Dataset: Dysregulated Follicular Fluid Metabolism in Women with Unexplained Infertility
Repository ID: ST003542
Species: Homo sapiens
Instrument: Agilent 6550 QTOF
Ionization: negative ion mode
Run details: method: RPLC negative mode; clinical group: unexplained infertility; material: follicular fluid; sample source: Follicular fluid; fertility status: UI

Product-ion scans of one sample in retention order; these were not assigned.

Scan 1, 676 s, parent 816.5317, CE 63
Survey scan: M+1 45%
279.2318 999
255.2317 711
168.0424 574
305.2469 467
303.2321 464
281.2482 275
283.2639 192
256.2346 187
255.1952 118
224.0683 103
306.2481 87
280.2352 68
304.2334 63
152.9905 47
283.2306 42
259.2415 39
259.1723 34
259.2171 34
283.1982 33
304.1935 31
384.9904 27
205.1972 25
307.2121 25
307.2563 23
225.0012 22
224.0452 21
169.0441 21
258.2413 20
261.2548 20
232.2032 19
282.2378 18
306.2206 18
153.0701 18
390.9655 17
769.6157 17
165.0915 17

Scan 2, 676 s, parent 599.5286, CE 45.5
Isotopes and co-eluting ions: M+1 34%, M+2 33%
392.9789 999
303.0166 877
244.0012 657
391.9826 598
314.9861 579
184.9815 578
452.9510 578
272.9893 561
304.9947 558
266.9588 508
269.0336 472
416.9826 464
224.0587 461
308.9783 443
276.0008 431
397.0337 418
270.9791 410
463.0481 409
421.9890 399
355.9504 365
296.9505 362
208.9792 357
192.9698 344
521.9429 343
405.0001 342
312.0402 334
166.0629 326
232.9839 324
394.9550 304
387.1878 289
414.9799 277
309.0211 276
442.9726 265
390.9602 263
255.0115 262
542.9611 251

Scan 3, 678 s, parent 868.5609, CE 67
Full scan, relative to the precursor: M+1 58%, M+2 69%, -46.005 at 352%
283.2618 999
168.0418 304
284.2613 135
309.2779 93
224.0705 90
281.2445 89
303.2318 81
327.2354 75
121.1027 72
269.2451 68
329.2410 66
278.9704 55
279.2192 54
285.2679 53
152.9928 49
241.0111 46
475.9268 43
275.2004 42
308.9851 42
255.2333 42
457.9462 42
425.9785 41
301.0106 41
310.2788 40
496.9999 40
474.9779 35
150.1342 33
292.9834 32
110.1055 32
431.3541 32
562.9393 32
228.9940 32
306.9791 31
307.2659 30
442.9816 30
404.8987 30

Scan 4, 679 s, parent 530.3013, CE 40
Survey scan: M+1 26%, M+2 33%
255.2317 999
256.2334 143
224.0666 82
168.0417 50
302.9862 46
242.9887 24
315.0049 22
152.9940 22
340.9691 20
257.2355 18
302.9712 18
310.9833 17
392.9646 17
334.9219 16
322.9911 16
266.9848 15
173.0771 15
194.9903 15
300.9886 15
318.9733 14
369.0026 14
364.9674 13
414.9870 13
242.0692 12
166.9950 12
213.0121 12
221.0026 12
255.1577 12
304.9901 12
260.9960 11
318.9984 11
362.9948 11
448.9508 11
295.9886 11
393.9882 11
384.9847 11

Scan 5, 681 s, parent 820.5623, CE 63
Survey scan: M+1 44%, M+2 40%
279.2315 999
283.2630 525
168.0422 453
281.2447 279
280.2348 237
284.2674 90
224.0689 58
307.2629 51
282.2502 40
260.1989 35
305.2473 27
256.2354 23
255.2298 22
281.1788 22
234.9812 21
285.2680 21
261.2213 19
170.9840 17
152.9882 17
308.2627 16
615.9909 15
224.0432 14
444.9682 14
111.0829 12
112.9805 12
436.0453 11
288.9879 11
225.0743 11
323.9740 10

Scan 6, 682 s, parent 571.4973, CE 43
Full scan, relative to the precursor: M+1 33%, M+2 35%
182.9791 999
404.9848 900
322.9857 736
144.9867 692
375.9824 691
378.9727 626
324.9733 585
122.9825 580
365.0059 580
312.9586 576
463.9929 572
160.0848 552
377.9910 539
101.0591 505
380.9712 499
319.0382 487
386.4619 484
249.0472 465
352.9878 456
417.3739 456
130.9928 452
242.9850 440
364.9680 439
374.9876 423
270.0342 414
260.9776 413
342.9718 394
258.9693 378
263.0138 361
186.0058 352
340.9818 342
196.9909 342
534.4267 342
335.0136 339
273.0189 330
290.9852 327

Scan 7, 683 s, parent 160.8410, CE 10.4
160.8398 999
119.0294 610
114.9983 570
134.9938 541
110.9850 391
140.9973 364
123.0053 276
140.9560 213
143.0154 121

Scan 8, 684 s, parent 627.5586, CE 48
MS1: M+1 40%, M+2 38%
165.0923 999
220.9775 916
377.9887 803
333.9586 667
294.9958 647
162.9967 626
462.9930 621
404.9631 608
397.2312 587
198.9998 579
273.9966 558
342.9978 558
139.1147 541
399.0136 539
194.9858 539
184.0875 535
270.9918 526
361.0055 520
310.0020 508
346.9943 493
166.0969 473
464.9918 467
322.9930 455
289.9590 454
426.9423 442
216.0410 440
302.9849 439
422.9838 426
440.9676 423
288.9916 413
339.3282 409
130.1104 394
418.9645 394
153.1177 387
287.0064 381
379.9862 380

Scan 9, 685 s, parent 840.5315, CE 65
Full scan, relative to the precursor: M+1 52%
168.0413 999
255.2325 995
283.2622 964
303.2309 848
281.2404 222
224.0672 205
256.2332 165
259.2427 155
279.2295 111
331.2605 93
329.2483 86
285.2115 81
242.0800 70
253.2188 65
255.1858 63
152.9962 62
389.9744 61
177.1626 59
327.2297 55
305.2445 54
283.3019 51
487.4866 51
163.0695 49
426.9817 49
241.0092 48
263.0085 47
337.3409 45
127.0610 45
481.8859 43
181.1241 42
254.9975 41
149.0944 41
420.0172 41
570.9310 40
501.9708 40
238.9960 38

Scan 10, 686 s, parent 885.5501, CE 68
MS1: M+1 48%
283.2630 999
241.0112 991
152.9945 513
284.2654 464
303.2314 350
304.2340 233
305.2473 211
222.9996 182
259.0137 100
315.0503 87
259.2450 67
285.2634 65
283.2985 53
286.2596 51
102.9560 50
419.2473 49
168.0409 48
280.9861 46
205.1923 46
260.0190 46
297.0385 37
153.9882 36
303.9899 36
252.8147 35
243.0181 35
259.2159 32
231.1927 32
386.9268 32
247.9878 32
583.2855 31
582.3165 31
206.1982 29
125.0927 27
452.9066 27
135.0295 27
242.0113 27

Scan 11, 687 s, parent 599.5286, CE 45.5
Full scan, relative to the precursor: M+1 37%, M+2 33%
342.0053 999
151.9272 986
361.9822 985
415.9665 951
454.9858 933
241.9875 877
326.9702 846
432.9610 778
444.9692 771
202.1599 750
125.0955 705
424.9555 701
159.0667 687
423.9795 681
158.1242 656
489.0137 642
414.9091 634
204.9738 610
268.9870 606
464.9699 602
374.4572 568
452.9585 557
196.9860 545
130.9857 532
376.9589 512
146.9897 493
501.0007 486
288.0153 471
278.9880 454
380.9780 443
318.9795 436
418.9121 431
462.9807 428
103.0408 428
378.9282 420
516.9426 418

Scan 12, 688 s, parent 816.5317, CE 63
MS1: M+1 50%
279.2310 999
168.0418 975
255.2302 459
305.2461 261
283.2612 258
281.2481 239
303.2312 160
224.0683 94
256.2373 86
280.2354 72
304.2335 55
259.2415 42
447.2941 30
306.2484 28
307.2579 26
414.9732 26
769.6106 25
177.0322 20
169.0434 18
424.9556 18
237.9861 17
446.0062 17
152.9964 15
261.2209 15
328.9824 15
543.9755 15
144.9890 14
303.1778 14
487.9778 13
593.0156 13
248.9888 13
120.9922 12
169.9966 12
191.1411 12
191.0111 12
422.9265 12

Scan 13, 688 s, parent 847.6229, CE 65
168.0422 999
283.2625 107
305.2448 67
306.2430 46
169.0430 45
284.2645 45
307.2616 42
170.0484 21
281.2455 21
279.2297 20
285.2740 18
221.9872 14
309.2824 13
148.9842 12
797.6414 10
303.2333 10

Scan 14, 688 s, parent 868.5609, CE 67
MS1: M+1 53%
283.2617 999
168.0415 369
329.2473 293
284.2633 278
281.2444 211
224.0666 199
331.2613 190
327.2342 184
152.9918 149
303.2298 116
165.0565 104
163.0739 92
282.2508 92
229.1990 89
137.0523 88
285.2602 78
241.0003 76
133.0988 73
167.0133 71
255.2119 70
457.0354 70
231.2066 61
169.0294 60
260.2389 59
177.0921 59
107.0831 58
665.0408 57
280.2335 57
255.2286 56
230.1916 55
417.0144 55
446.9537 54
279.2331 51
151.1507 50
483.9901 49
205.0792 49

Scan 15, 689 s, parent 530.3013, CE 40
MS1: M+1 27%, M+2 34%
255.2309 999
256.2337 175
224.0665 81
168.0421 66
302.9846 39
299.0126 35
343.9855 25
152.9932 25
290.9760 23
296.9647 21
168.9884 20
242.0721 20
294.0112 20
326.9826 19
149.0860 19
306.9921 19
472.9687 19
248.9933 19
222.9952 18
164.9895 18
263.0251 18
400.9831 17
266.9808 17
480.3113 17
320.9785 17
326.9600 16
338.9754 16
138.9998 15
130.9830 15
226.9798 15
265.0063 15
386.9706 15
139.9780 15
328.9694 15
340.9833 15
242.9911 15

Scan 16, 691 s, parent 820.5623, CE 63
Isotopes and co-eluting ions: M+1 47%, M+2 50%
279.2315 999
168.0416 666
283.2621 478
281.2459 284
280.2343 265
255.2300 72
282.2525 70
284.2655 63
305.2424 37
152.9941 34
224.0675 29
169.0379 24
256.2356 22
309.2823 22
152.9765 20
242.0739 17
285.2694 17
452.9889 16
284.2328 16
282.1254 16
309.2091 15
307.2568 15
242.9879 14
456.9630 14
508.3409 13
308.2563 13
408.9796 13
159.8602 12
280.1819 12
225.0545 12
279.1330 12
472.9888 12
462.9757 11
418.9655 11
154.9632 11
446.9753 11

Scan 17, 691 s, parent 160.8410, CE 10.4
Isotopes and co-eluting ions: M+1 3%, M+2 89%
160.8410 999
123.0053 247
118.0320 237
116.9952 215
118.9006 198
135.0213 162
144.9903 138
119.0028 132

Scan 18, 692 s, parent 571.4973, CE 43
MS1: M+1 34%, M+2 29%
290.9618 999
474.9740 903
349.0076 896
345.9818 770
363.9900 721
372.9760 707
112.9862 676
266.9830 672
131.0452 632
214.9923 624
338.9851 619
342.9836 571
444.9781 551
145.0481 511
180.9889 503
366.9721 472
407.9989 463
101.0516 456
328.9803 445
302.9819 441
182.9875 420
327.0256 415
354.9838 410
324.9839 407
400.9848 400
472.9841 399
412.9324 389
290.9821 386
306.9978 382
195.0246 379
385.9819 377
353.9830 376
443.9777 370
383.9811 369
251.2000 365
339.0101 364

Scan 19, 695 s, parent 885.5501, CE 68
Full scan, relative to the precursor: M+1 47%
283.2625 999
241.0097 420
152.9942 246
303.2300 210
284.2667 206
223.0005 104
315.0482 96
305.2486 93
304.2278 67
305.2294 50
259.0171 43
259.2354 41
153.9896 39
191.1767 31
513.9709 27
243.0178 27
118.9841 27
462.9735 26
664.9323 26
134.9764 26
205.1924 25
285.2692 23
303.1785 20
509.0018 20
285.2511 20
170.9730 20
304.1952 20
469.9908 19
306.2438 18
405.9853 18
408.9740 18
471.9697 17
239.0002 17
601.2755 16
370.9466 15
532.4222 15

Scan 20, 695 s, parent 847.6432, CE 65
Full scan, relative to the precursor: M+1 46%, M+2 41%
168.0420 999
283.2614 79
169.0442 61
307.2585 37
305.2444 33
184.9825 28
170.0459 27
797.6565 17
309.2809 17
224.0673 16
308.2628 16
284.2639 15
125.0961 14
311.2974 13
309.2654 13
279.2305 12
134.9895 12
332.2484 11
306.2486 11
414.9857 10

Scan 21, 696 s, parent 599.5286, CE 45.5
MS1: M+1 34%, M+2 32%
225.0224 999
353.9626 995
112.9843 889
221.1098 878
401.0259 841
390.9654 819
376.9811 814
366.9793 730
431.9769 723
376.9128 722
187.0951 717
236.1382 711
250.9977 709
185.0052 696
140.9970 676
201.0450 667
101.0586 659
492.9785 654
326.9835 651
118.9916 648
182.9853 647
154.9890 645
327.0082 642
366.9993 629
400.9644 622
412.9971 619
262.9847 609
396.9917 605
405.9363 605
229.1832 594
319.9996 593
201.0928 592
546.4902 586
295.0135 584
501.9717 582
276.9884 580

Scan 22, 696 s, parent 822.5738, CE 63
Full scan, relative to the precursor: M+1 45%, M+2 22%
168.0423 999
283.2620 520
281.2412 406
279.2299 401
280.2365 157
282.2517 133
169.0460 83
224.0677 77
255.2329 71
285.2665 68
284.2656 63
309.2794 38
204.9877 34
377.9676 33
112.9809 32
283.2153 32
169.0296 30
152.9961 29
222.8243 29
170.0471 29
528.9661 26
125.8728 26
450.9707 24
132.9902 23
221.0025 23
273.1501 23
396.9722 23
421.0098 22
645.9730 22
332.9403 22
257.2407 22
208.0116 22
526.9748 21
328.9853 20
286.9837 20
331.2660 20

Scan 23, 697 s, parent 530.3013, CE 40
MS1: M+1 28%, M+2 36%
255.2309 999
256.2341 303
224.0664 127
152.9938 90
225.0720 51
168.0405 42
302.9815 37
337.0070 36
314.9892 35
224.0264 27
309.9961 27
278.9855 25
283.9836 24
276.9896 23
256.1868 23
258.2197 22
352.9748 21
104.9749 21
425.0139 20
287.0267 19
421.0073 19
364.9814 19
304.9787 19
122.9804 18
121.0092 18
333.9749 18
292.9778 18
322.9846 18
344.9933 17
410.9748 17
173.0304 17
189.9919 17
258.2411 17
290.9891 16
326.9848 16
404.9896 16

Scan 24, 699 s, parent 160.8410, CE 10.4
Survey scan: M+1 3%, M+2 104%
160.8399 999
118.0293 275
132.9910 269
124.1164 206
142.9931 164
116.9266 120
130.0270 69

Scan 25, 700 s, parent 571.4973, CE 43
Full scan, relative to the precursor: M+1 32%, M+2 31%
130.9923 999
464.9836 970
340.9991 836
413.9825 792
152.9935 784
402.9886 735
417.0091 724
336.9882 719
193.0232 719
424.9987 717
273.0068 710
397.0061 698
320.9786 684
275.0067 674
296.9903 664
372.9542 648
306.9877 643
356.0490 623
368.0028 614
358.9689 607
303.0024 606
254.9789 600
471.9470 567
458.9893 565
419.9184 562
262.9826 546
141.0264 544
378.9756 533
331.9575 531
182.9814 516
366.9662 503
335.1064 502
286.9946 500
343.0231 492
398.9995 490
309.0104 486

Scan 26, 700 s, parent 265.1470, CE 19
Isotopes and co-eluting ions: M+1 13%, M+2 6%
265.1475 999
216.9904 297
178.9936 263
147.0068 173
179.0266 150
224.9957 143
121.0191 131
190.9921 107
198.9899 107
170.9870 101
226.9876 101
206.9858 100
227.2422 99
137.0032 98
109.0054 97
121.0305 93
119.0098 90
217.9906 89
228.9882 86
149.0186 86
227.0135 86
244.9822 84
229.8531 83
177.0230 80
246.9800 67
140.9767 67
196.9999 65
167.0044 65
154.9977 60
211.8744 56
209.0003 56
116.9909 53
248.9710 50
172.8880 49
226.9640 48
244.9498 47

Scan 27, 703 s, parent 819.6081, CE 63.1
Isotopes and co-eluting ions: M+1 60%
168.0419 999
279.2310 481
283.2625 178
281.2459 122
280.2343 81
169.0454 45
284.2644 35
255.2296 23
307.2648 21
224.0672 19
771.6353 18
306.2483 12
281.2065 11
112.9847 11

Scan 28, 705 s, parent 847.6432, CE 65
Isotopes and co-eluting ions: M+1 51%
168.0419 999
169.0438 52
305.2488 38
184.9784 27
307.2638 26
283.2611 26
797.6548 21
134.9843 14
306.2526 14
449.3123 12
309.2784 12
800.6727 11
412.9763 10

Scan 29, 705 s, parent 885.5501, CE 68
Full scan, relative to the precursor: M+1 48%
283.2617 999
241.0112 392
152.9948 361
284.2653 220
303.2295 213
305.2475 187
223.0002 153
218.9734 115
118.9920 74
304.2314 73
438.9730 73
314.9867 69
307.2371 65
504.9895 62
146.9845 57
165.0701 56
402.9810 55
192.9787 54
168.9899 53
284.2172 53
222.9642 52
279.2320 52
111.0825 51
394.9550 50
170.9698 50
210.0993 47
453.9842 47
602.9785 45
522.9777 45
320.9675 44
396.9990 44
259.0100 44
463.9991 44
518.9171 43
285.2692 43
519.9562 43

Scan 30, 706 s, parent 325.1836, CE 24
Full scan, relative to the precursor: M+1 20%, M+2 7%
325.1836 999
183.0095 383
184.0159 92
149.0965 73
278.9834 57
306.9807 47
281.9855 46
142.9929 46
198.0335 46
246.9952 45
240.9855 41
304.9948 41
283.2668 39
165.0032 38
253.0701 37
185.0158 37
215.9801 37
306.9542 36
204.9938 36
238.9891 35
288.9868 35
260.9983 35
239.0631 34
225.0031 34
138.9992 33
190.9852 33
226.9888 32
171.0058 31
132.9908 31
136.9966 29
214.0503 28
304.9443 27
259.9917 27
177.1293 27
267.0385 27
242.9849 26

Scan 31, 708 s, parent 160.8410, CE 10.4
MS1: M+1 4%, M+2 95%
160.8408 999
118.0208 447
118.0295 394
142.9931 199
115.0007 73
119.0107 45

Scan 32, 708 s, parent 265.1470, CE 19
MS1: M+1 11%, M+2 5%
265.1442 999
216.9889 406
244.9821 147
185.8735 143
122.0839 114
166.9904 109
176.9915 104
146.9937 102
226.9852 101
248.9924 101
216.9545 92
198.9997 92
121.0287 87
163.0145 84
194.9873 83
179.0603 79
108.9861 74
178.9927 74
190.9775 73
159.0080 72
245.9849 69
230.8837 68
188.9974 66
104.9927 64
149.0572 60
218.9661 60
247.0020 58
146.8668 56
166.9593 56
220.9353 55
186.8758 53
171.9865 53
185.0024 53
152.9968 52
224.9385 51
132.9898 51

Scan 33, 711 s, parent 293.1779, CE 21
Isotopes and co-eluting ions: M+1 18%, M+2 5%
293.1763 999
192.1111 239
276.9927 217
272.9789 156
252.9897 122
193.1585 119
244.9814 97
170.8652 92
130.9941 91
168.8692 90
226.9910 88
140.9941 85
136.0886 80
249.1851 78
206.8398 78
227.0112 76
214.9927 75
132.9919 71
182.9828 69
228.9889 69
178.9911 68
116.9871 68
254.9965 65
136.0794 63
253.9862 59
232.9884 59
256.9839 59
104.9967 58
247.0016 57
276.9678 56
174.7969 56
275.0068 55
127.0466 52
143.0120 51
194.1619 49
225.0560 49

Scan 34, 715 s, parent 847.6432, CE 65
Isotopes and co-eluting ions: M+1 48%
168.0426 999
169.0440 29
798.6598 19
797.6597 17
121.0819 15
170.0417 14
283.2495 11
142.9909 11
347.8842 11
330.9825 10
169.0264 10

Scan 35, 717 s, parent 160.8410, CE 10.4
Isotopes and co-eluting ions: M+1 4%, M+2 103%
160.8379 999
118.0301 505
135.0066 160

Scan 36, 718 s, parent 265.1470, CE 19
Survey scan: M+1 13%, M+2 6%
265.1457 999
216.9882 239
147.0074 174
246.9997 140
226.9918 103
148.8600 89
185.8697 82
178.9925 79
159.0003 74
248.9977 63
137.1103 63
176.9946 61
182.9852 59
248.9757 57
198.9948 52
128.9928 50
163.0152 49
187.8721 48
145.0084 47
244.9865 47
179.0657 46
217.9899 46
206.9817 45
228.8828 44
142.9932 44
168.8724 42
174.9902 41
223.0983 41
208.9997 40
194.9728 39
238.9910 38
184.8773 38
122.0264 36
212.8729 35
247.0401 33
121.0279 32

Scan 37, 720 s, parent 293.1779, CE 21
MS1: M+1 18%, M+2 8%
293.1773 999
193.1569 330
136.0884 323
266.9877 203
105.0250 137
254.9737 128
256.9853 124
228.9862 120
276.9883 118
204.9985 114
272.9953 99
230.9848 95
165.0168 91
275.0121 85
183.0027 78
259.8822 76
236.1071 75
116.9965 73
122.9642 72
206.9831 70
234.9816 70
212.9257 65
194.1570 61
234.9997 59
142.9942 59
197.0203 59
172.0288 58
128.9963 58
212.9951 58
244.9842 55
232.9998 55
198.9948 52
185.0004 52
252.9861 51
134.9890 46
178.9926 46

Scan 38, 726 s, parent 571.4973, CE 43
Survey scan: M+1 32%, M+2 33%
402.9767 999
290.9784 945
304.9821 779
302.9730 767
474.9707 728
220.9704 705
330.9816 687
340.9724 687
180.9870 677
314.9821 661
512.9693 658
247.0003 643
214.9874 630
142.9915 588
323.0095 582
255.2225 575
415.9744 571
501.9626 571
422.9695 559
555.2323 555
228.9882 553
369.9873 547
381.9442 543
185.0195 538
125.0997 532
404.9751 524
184.0504 523
152.8809 521
110.9799 511
329.9815 510
418.9759 496
397.9786 488
230.9843 482
423.9754 465
390.9759 464
240.9764 461

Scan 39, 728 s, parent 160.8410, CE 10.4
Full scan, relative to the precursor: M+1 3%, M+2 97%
160.8406 999
118.0299 454
135.0091 126
143.8612 63

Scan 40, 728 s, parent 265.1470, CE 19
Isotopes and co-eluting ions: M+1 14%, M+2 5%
265.1483 999
187.8728 108
205.0025 99
216.9849 93
185.8720 92
147.0039 87
202.9978 79
151.0395 76
159.0252 76
248.9849 72
246.9956 72
119.0092 70
226.9912 64
149.8917 61
133.1023 58
116.9959 57
148.8607 57
121.0284 52
121.0171 49
160.9945 49
228.9866 49
217.9848 43
150.8854 42
219.0244 41
206.9867 40
192.9893 38
143.8549 36
136.9786 36
244.9859 35
138.9762 34
179.0680 34
207.9847 34
137.0194 31
231.8784 29
119.0233 28
230.8837 26
